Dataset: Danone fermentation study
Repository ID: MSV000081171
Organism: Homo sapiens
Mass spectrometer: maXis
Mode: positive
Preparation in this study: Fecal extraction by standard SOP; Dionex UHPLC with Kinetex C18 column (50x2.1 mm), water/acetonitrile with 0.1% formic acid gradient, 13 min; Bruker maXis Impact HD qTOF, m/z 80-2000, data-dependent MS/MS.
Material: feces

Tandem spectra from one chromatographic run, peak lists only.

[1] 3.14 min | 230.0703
230.070 : 1.000
225.064 : 0.050
216.026 : 0.027
215.022 : 0.325
207.054 : 0.054
197.012 : 0.181
181.037 : 0.040
179.002 : 0.082
163.026 : 0.074
160.990 : 0.045
150.063 : 0.092
149.059 : 0.168
106.037 : 0.064
105.033 : 0.615
77.038 : 0.028

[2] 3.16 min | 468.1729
363.128 : 1.000
285.065 : 0.057
282.100 : 0.102
267.093 : 0.051
258.081 : 0.071
233.081 : 0.066
228.073 : 0.082
223.078 : 0.053
186.061 : 0.060
121.027 : 0.045

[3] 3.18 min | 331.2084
331.210 : 1.000
329.191 : 0.087
329.150 : 0.045
230.078 : 0.056
150.062 : 0.068
149.059 : 0.733
105.034 : 0.042

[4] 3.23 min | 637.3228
637.324 : 0.788
635.306 : 0.105
634.353 : 0.068
529.579 : 0.062
511.372 : 0.070
504.283 : 0.060
482.072 : 0.062
470.266 : 0.097
469.258 : 0.181
436.397 : 0.070
429.096 : 0.062
427.108 : 0.084
365.132 : 0.095
357.042 : 0.058
346.099 : 0.084
345.174 : 0.305
344.174 : 1.000
344.042 : 0.062
343.169 : 0.358
343.128 : 0.070
343.099 : 0.070
338.098 : 0.062
329.149 : 0.084
325.200 : 0.066
323.182 : 0.062
323.150 : 0.080
321.169 : 0.121
285.154 : 0.089
284.147 : 0.123
265.247 : 0.082
256.116 : 0.076
248.053 : 0.058
211.120 : 0.074
192.042 : 0.064
188.844 : 0.088
181.107 : 0.070

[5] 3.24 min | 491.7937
484.795 : 0.196
483.787 : 0.303
483.285 : 0.268
470.147 : 0.147
469.250 : 0.357
382.086 : 0.152
375.196 : 0.156
362.111 : 0.187
303.032 : 0.281
281.139 : 0.286
262.122 : 0.228
257.137 : 0.156
254.136 : 0.290
244.154 : 0.152
233.077 : 0.254
218.098 : 0.232
210.111 : 0.353
207.051 : 0.147
199.132 : 0.183
188.101 : 0.335
185.123 : 0.161
179.000 : 0.259
177.111 : 0.313
166.093 : 0.241
144.077 : 0.192
141.017 : 0.138
133.085 : 0.652
89.058 : 1.000
87.041 : 0.143

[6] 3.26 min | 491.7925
489.105 : 0.160
483.791 : 0.305
483.276 : 1.000
472.283 : 0.155
428.997 : 0.200
369.152 : 0.235
316.167 : 0.150
314.916 : 0.165
303.029 : 0.315
282.101 : 0.205
265.167 : 0.265
263.085 : 0.220
249.146 : 0.150
233.078 : 0.380
232.129 : 0.470
221.127 : 0.170
210.125 : 0.165
207.051 : 0.215
197.013 : 0.235
191.018 : 0.230
180.111 : 0.175
179.002 : 0.280
177.109 : 0.525
166.089 : 0.310
155.087 : 0.170
144.085 : 0.180
133.084 : 0.635
131.072 : 0.170
124.082 : 0.145
89.059 : 0.465

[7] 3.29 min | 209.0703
207.118 : 0.052
205.120 : 0.052
200.052 : 0.043
191.144 : 0.062
191.098 : 0.059
191.068 : 0.052
188.099 : 0.093
185.069 : 0.052
184.994 : 0.059
178.076 : 0.055
177.053 : 0.059
170.059 : 0.043
169.122 : 0.067
166.118 : 0.057
165.113 : 0.057
163.114 : 0.052
157.121 : 0.057
154.094 : 0.048
149.060 : 1.000
149.006 : 0.050
148.084 : 0.083
125.996 : 0.100
121.103 : 0.083
111.081 : 0.045
105.032 : 0.503
91.980 : 0.043
82.072 : 0.062
81.069 : 0.062

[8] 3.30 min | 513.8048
506.312 : 0.113
505.785 : 0.117
505.402 : 0.117
505.291 : 0.364
504.320 : 0.156
503.828 : 0.138
502.812 : 0.120
494.312 : 0.226
478.140 : 0.145
459.294 : 0.159
457.208 : 0.106
432.965 : 0.127
399.127 : 0.120
371.081 : 0.148
353.967 : 0.145
345.156 : 0.110
341.135 : 0.117
328.165 : 0.156
307.125 : 0.113
305.126 : 0.117
277.104 : 0.247
276.156 : 0.131
211.168 : 0.537
207.058 : 0.219
197.109 : 0.145
193.165 : 0.138
188.107 : 0.276
178.997 : 0.159
177.112 : 0.389
175.149 : 0.145
149.120 : 0.166
133.088 : 1.000
131.075 : 0.120
89.060 : 0.777

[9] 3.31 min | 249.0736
249.073 : 0.976
231.127 : 0.133
230.075 : 0.138
215.023 : 0.123
212.110 : 0.108
203.104 : 0.099
203.031 : 0.099
197.011 : 0.330
192.066 : 0.089
191.082 : 0.143
173.016 : 0.089
170.039 : 0.158
165.997 : 0.094
155.110 : 0.123
147.073 : 0.128
129.051 : 1.000

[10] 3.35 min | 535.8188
532.768 : 0.283
528.279 : 0.242
527.809 : 1.000
527.317 : 0.508
495.193 : 0.225
488.252 : 0.275
483.159 : 0.267
465.478 : 0.225
464.053 : 0.225
451.145 : 0.233
402.079 : 0.275
373.667 : 0.292
372.170 : 0.300
360.218 : 0.308
337.109 : 0.500
331.080 : 0.383
325.121 : 0.300
323.035 : 0.275
312.043 : 0.258
311.251 : 0.225
297.114 : 0.233
293.066 : 0.275
263.141 : 0.400
254.145 : 0.300
241.104 : 0.242
233.080 : 0.608
232.131 : 0.242
219.076 : 0.217
215.022 : 0.317
205.046 : 0.292
188.102 : 0.275
177.115 : 0.250
133.085 : 0.350
125.107 : 0.250
105.024 : 0.225
89.059 : 0.917

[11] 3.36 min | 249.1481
249.145 : 1.000
244.974 : 0.060
241.076 : 0.060
233.163 : 0.060
230.094 : 0.062
229.063 : 0.048
227.035 : 0.057
199.095 : 0.105
197.013 : 0.053
187.098 : 0.048
178.998 : 0.037
160.049 : 0.069
124.047 : 0.053
122.991 : 0.053

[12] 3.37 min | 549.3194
549.325 : 0.045
339.109 : 0.041
338.111 : 0.193
337.105 : 1.000
233.078 : 0.099
232.129 : 0.067
221.140 : 0.063
210.118 : 0.049
188.103 : 0.051
177.113 : 0.072
166.089 : 0.061
133.085 : 0.158
89.059 : 0.185

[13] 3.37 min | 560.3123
560.310 : 1.000
558.341 : 0.123
558.299 : 0.058
557.803 : 0.075
557.305 : 0.137
557.131 : 0.027
550.331 : 0.047
549.826 : 0.024
549.334 : 0.081
548.496 : 0.028
455.162 : 0.035
440.076 : 0.026
349.203 : 0.026
338.103 : 0.030
337.106 : 0.133
326.964 : 0.026
320.176 : 0.028
315.093 : 0.024
291.160 : 0.024
277.149 : 0.029
255.143 : 0.029
254.147 : 0.039
232.131 : 0.072
231.033 : 0.027
221.139 : 0.037
210.115 : 0.046
188.104 : 0.058
181.120 : 0.028
177.113 : 0.087
149.060 : 0.037
133.085 : 0.155
89.057 : 0.058

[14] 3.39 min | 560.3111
560.311 : 1.000
558.325 : 0.090
558.236 : 0.092
557.826 : 0.295
557.301 : 0.110
551.758 : 0.072
549.331 : 0.257
527.507 : 0.068
511.486 : 0.081
456.157 : 0.059
451.464 : 0.065
432.523 : 0.061
407.049 : 0.081
372.063 : 0.070
349.195 : 0.077
338.105 : 0.077
337.102 : 0.478
319.086 : 0.072
281.030 : 0.061
254.154 : 0.097
249.121 : 0.061
243.147 : 0.063
233.078 : 0.065
215.140 : 0.079
210.115 : 0.081
208.129 : 0.077
200.932 : 0.077
199.125 : 0.059
184.073 : 0.059
177.112 : 0.203
155.097 : 0.086
146.098 : 0.059
133.086 : 0.338
124.081 : 0.059
90.059 : 0.059
89.059 : 0.063

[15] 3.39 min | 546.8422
417.279 : 0.063
338.109 : 0.204
337.105 : 1.000
233.079 : 0.124
133.086 : 0.067

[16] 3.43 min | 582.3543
547.334 : 0.068
535.123 : 0.066
527.284 : 0.072
468.096 : 0.060
424.673 : 0.064
413.213 : 0.076
410.241 : 0.080
337.106 : 0.299
323.061 : 0.112
322.039 : 0.072
311.166 : 0.064
287.180 : 0.060
269.133 : 0.118
267.154 : 0.178
265.164 : 0.156
244.877 : 0.102
234.145 : 0.060
232.128 : 0.092
221.133 : 0.214
212.191 : 0.068
199.127 : 0.273
190.118 : 0.118
180.956 : 0.070
177.113 : 0.625
146.094 : 0.072
137.095 : 0.084
134.092 : 0.078
133.087 : 1.000
133.056 : 0.068
131.075 : 0.120
126.091 : 0.062
124.080 : 0.138
116.043 : 0.070
113.874 : 0.086
102.068 : 0.122
89.059 : 0.545

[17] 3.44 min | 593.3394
593.334 : 1.000
591.314 : 0.110
590.870 : 0.086
470.265 : 0.169
469.261 : 0.085
468.243 : 0.276
413.031 : 0.081
371.094 : 0.067
346.183 : 0.074
345.182 : 0.587
343.165 : 0.119
339.093 : 0.077
337.108 : 0.141
327.203 : 0.101
320.031 : 0.090
316.125 : 0.079
307.167 : 0.096
291.168 : 0.076
285.163 : 0.090
254.146 : 0.342
232.124 : 0.106
225.092 : 0.083
221.135 : 0.086
219.129 : 0.074
211.088 : 0.081
210.113 : 0.182
188.104 : 0.099
178.127 : 0.065
177.111 : 0.186
175.091 : 0.074
166.088 : 0.191
159.082 : 0.085
133.084 : 0.652
133.046 : 0.065
130.092 : 0.065
89.060 : 0.676

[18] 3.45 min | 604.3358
604.334 : 1.000
602.348 : 0.184
601.852 : 0.173
593.867 : 0.044
593.806 : 0.042
593.761 : 0.040
593.342 : 0.126
586.048 : 0.064
483.220 : 0.040
478.496 : 0.049
447.129 : 0.044
422.177 : 0.046
419.424 : 0.043
411.124 : 0.044
404.839 : 0.044
393.238 : 0.057
375.204 : 0.043
371.050 : 0.064
365.139 : 0.060
337.104 : 0.166
326.151 : 0.062
306.161 : 0.076
293.179 : 0.065
289.103 : 0.141
261.101 : 0.050
236.089 : 0.050
219.973 : 0.039
210.112 : 0.073
188.105 : 0.051
177.109 : 0.166
166.088 : 0.075
146.059 : 0.046
144.077 : 0.047
133.088 : 0.121
133.069 : 0.080
89.062 : 0.075

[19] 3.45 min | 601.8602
601.860 : 1.000
599.891 : 0.198
599.376 : 0.299
596.890 : 0.245
594.334 : 0.263
593.343 : 0.521
591.374 : 0.174
474.077 : 0.210
430.245 : 0.198
427.927 : 0.204
414.282 : 0.186
407.058 : 0.198
385.181 : 0.210
374.183 : 0.174
365.143 : 0.563
364.750 : 0.275
354.046 : 0.198
337.101 : 0.371
329.105 : 0.168
319.869 : 0.198
289.167 : 0.192
289.095 : 0.365
287.125 : 0.186
231.066 : 0.180
225.165 : 0.168
223.147 : 0.186
221.144 : 0.287
209.120 : 0.258
198.955 : 0.192
177.111 : 0.533
163.079 : 0.186
161.114 : 0.204
161.048 : 0.204
133.090 : 0.826
90.979 : 0.240
89.059 : 0.856

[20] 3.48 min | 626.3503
626.350 : 1.000
624.370 : 0.109
623.877 : 0.117
623.761 : 0.048
623.361 : 0.106
616.362 : 0.056
615.359 : 0.097
595.327 : 0.054
594.333 : 0.188
593.340 : 0.559
469.252 : 0.074
468.250 : 0.357
467.242 : 0.061
408.220 : 0.053
345.180 : 0.096
344.170 : 0.195
337.100 : 0.045
320.184 : 0.061
317.073 : 0.044
302.115 : 0.044
301.154 : 0.074
286.163 : 0.042
285.162 : 0.085
284.184 : 0.049
271.139 : 0.078
258.126 : 0.045
253.209 : 0.046
197.100 : 0.061
188.103 : 0.106
177.114 : 0.073
166.090 : 0.123
144.076 : 0.062
135.121 : 0.060
133.084 : 0.099
97.066 : 0.048
89.057 : 0.084

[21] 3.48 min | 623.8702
623.877 : 0.953
622.019 : 0.757
621.898 : 0.308
615.367 : 0.308
612.890 : 0.254
594.331 : 0.243
593.335 : 0.793
469.249 : 0.243
468.240 : 1.000
467.240 : 0.266
458.241 : 0.225
437.247 : 0.207
408.234 : 0.254
365.132 : 0.290
345.176 : 0.509
344.168 : 0.716
343.167 : 0.308
329.149 : 0.213
311.143 : 0.237
309.177 : 0.296
305.187 : 0.213
298.168 : 0.367
297.170 : 0.254
285.156 : 0.343
283.143 : 0.296
267.948 : 0.243
254.152 : 0.260
232.127 : 0.260
197.016 : 0.237
182.116 : 0.201
178.120 : 0.225
165.184 : 0.302
165.024 : 0.189
149.061 : 0.213
144.079 : 0.320
133.087 : 0.420

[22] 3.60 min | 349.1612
349.164 : 1.000
347.218 : 0.033
347.179 : 0.039
332.163 : 0.031
331.279 : 0.030
327.035 : 0.030
315.280 : 0.040
312.369 : 0.036
299.084 : 0.039
288.201 : 0.030
276.032 : 0.040
267.059 : 0.031
264.103 : 0.030
263.307 : 0.035
263.085 : 0.035
261.106 : 0.041
257.038 : 0.037
248.923 : 0.033
247.084 : 0.046
242.095 : 0.031
240.100 : 0.031
239.111 : 0.034
235.103 : 0.028
221.114 : 0.030
207.090 : 0.031
201.138 : 0.034
183.100 : 0.036
183.056 : 0.030
179.001 : 0.050
178.057 : 0.030
171.109 : 0.040
165.051 : 0.034
157.114 : 0.047
151.091 : 0.044
121.061 : 0.030
105.031 : 0.058

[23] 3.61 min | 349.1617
349.157 : 1.000
347.178 : 0.139
347.104 : 0.081
334.047 : 0.104
333.202 : 0.070
317.217 : 0.100
315.029 : 0.073
303.199 : 0.085
296.064 : 0.096
295.262 : 0.081
285.179 : 0.093
271.073 : 0.073
267.057 : 0.100
261.111 : 0.100
252.967 : 0.089
251.070 : 0.127
249.153 : 0.066
247.085 : 0.089
235.007 : 0.085
231.010 : 0.081
227.183 : 0.093
219.076 : 0.066
209.131 : 0.073
204.969 : 0.077
197.046 : 0.147
180.101 : 0.127
178.993 : 0.135
171.106 : 0.081
166.096 : 0.143
163.154 : 0.108
163.059 : 0.077
160.040 : 0.108
155.085 : 0.116
149.061 : 0.220
123.035 : 0.093
84.957 : 0.108

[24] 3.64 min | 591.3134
591.316 : 0.421
565.125 : 0.114
530.644 : 0.114
528.006 : 0.097
510.724 : 0.097
489.911 : 0.110
472.712 : 0.114
470.263 : 0.224
468.163 : 0.093
464.978 : 0.114
425.069 : 0.093
424.273 : 0.114
423.250 : 0.262
413.137 : 0.090
366.138 : 0.090
350.212 : 0.110
345.183 : 0.359
344.171 : 0.090
337.106 : 0.441
331.013 : 0.114
302.178 : 0.090
301.093 : 0.117
300.181 : 0.545
299.173 : 1.000
299.089 : 0.114
277.097 : 0.131
275.023 : 0.103
252.108 : 0.100
238.013 : 0.110
230.080 : 0.090
223.031 : 0.172
180.081 : 0.110
174.989 : 0.107
166.091 : 0.141
149.099 : 0.103
135.077 : 0.176

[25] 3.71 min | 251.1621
251.164 : 1.000
247.877 : 0.046
240.083 : 0.058
234.140 : 0.049
233.155 : 0.038
232.098 : 0.035
225.057 : 0.044
220.123 : 0.053
215.138 : 0.042
200.091 : 0.049
191.083 : 0.035
166.054 : 0.064
151.033 : 0.035
149.129 : 0.036
136.083 : 0.038
127.113 : 0.038
119.016 : 0.069
113.101 : 0.035
105.032 : 0.044
95.081 : 0.040

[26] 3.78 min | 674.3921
674.393 : 1.000
661.262 : 0.056
639.918 : 0.056
591.298 : 0.105
580.155 : 0.071
562.225 : 0.054
550.302 : 0.151
549.309 : 0.245
535.107 : 0.062
529.171 : 0.058
518.981 : 0.060
493.092 : 0.077
448.433 : 0.058
446.149 : 0.075
431.179 : 0.056
425.228 : 0.099
424.224 : 0.211
423.214 : 0.077
416.197 : 0.054
409.249 : 0.069
365.132 : 0.540
343.150 : 0.105
337.107 : 0.527
305.113 : 0.069
269.178 : 0.056
257.131 : 0.138
221.073 : 0.058
220.985 : 0.069
211.120 : 0.056
209.100 : 0.056
194.122 : 0.054
175.147 : 0.056
166.090 : 0.108
163.077 : 0.088
133.066 : 0.062
124.072 : 0.060

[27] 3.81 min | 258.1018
258.102 : 1.000
255.058 : 0.055
239.115 : 0.062
238.078 : 0.104
237.042 : 0.055
236.870 : 0.088
216.029 : 0.104
215.024 : 0.694
209.070 : 0.075
207.052 : 0.088
204.099 : 0.098
197.010 : 0.274
193.158 : 0.059
180.986 : 0.068
179.098 : 0.075
179.001 : 0.218
173.083 : 0.127
171.107 : 0.081
165.154 : 0.072
164.079 : 0.378
164.052 : 0.094
163.072 : 0.296
161.995 : 0.062
145.050 : 0.088
125.060 : 0.081
121.099 : 0.098
116.987 : 0.065
105.035 : 0.143
99.080 : 0.107
99.043 : 0.085

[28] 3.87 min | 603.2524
601.194 : 0.129
367.148 : 0.062
366.137 : 0.129
365.136 : 1.000
261.109 : 0.219

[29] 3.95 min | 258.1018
258.102 : 1.000
255.059 : 0.037
249.113 : 0.017
240.134 : 0.039
238.086 : 0.020
233.034 : 0.030
218.071 : 0.035
216.027 : 0.015
215.022 : 0.313
214.984 : 0.017
210.071 : 0.017
209.069 : 0.051
207.089 : 0.018
206.088 : 0.098
199.079 : 0.018
198.083 : 0.025
198.013 : 0.018
197.084 : 0.147
197.012 : 0.272
193.018 : 0.018
191.062 : 0.035
185.064 : 0.019
180.006 : 0.014
179.001 : 0.151
177.067 : 0.028
166.057 : 0.019
164.077 : 0.125
163.076 : 0.154
160.992 : 0.065
154.079 : 0.019
145.074 : 0.032
133.016 : 0.016
117.088 : 0.032
117.002 : 0.016
106.035 : 0.021
105.033 : 0.101

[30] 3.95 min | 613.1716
395.074 : 0.095
394.069 : 0.107
393.062 : 0.770
376.052 : 0.071
375.051 : 1.000
289.038 : 0.050
271.026 : 0.163
261.109 : 0.105
253.015 : 0.131
190.961 : 0.066
180.101 : 0.044
172.959 : 0.060
163.076 : 0.064
154.937 : 0.042
136.930 : 0.087
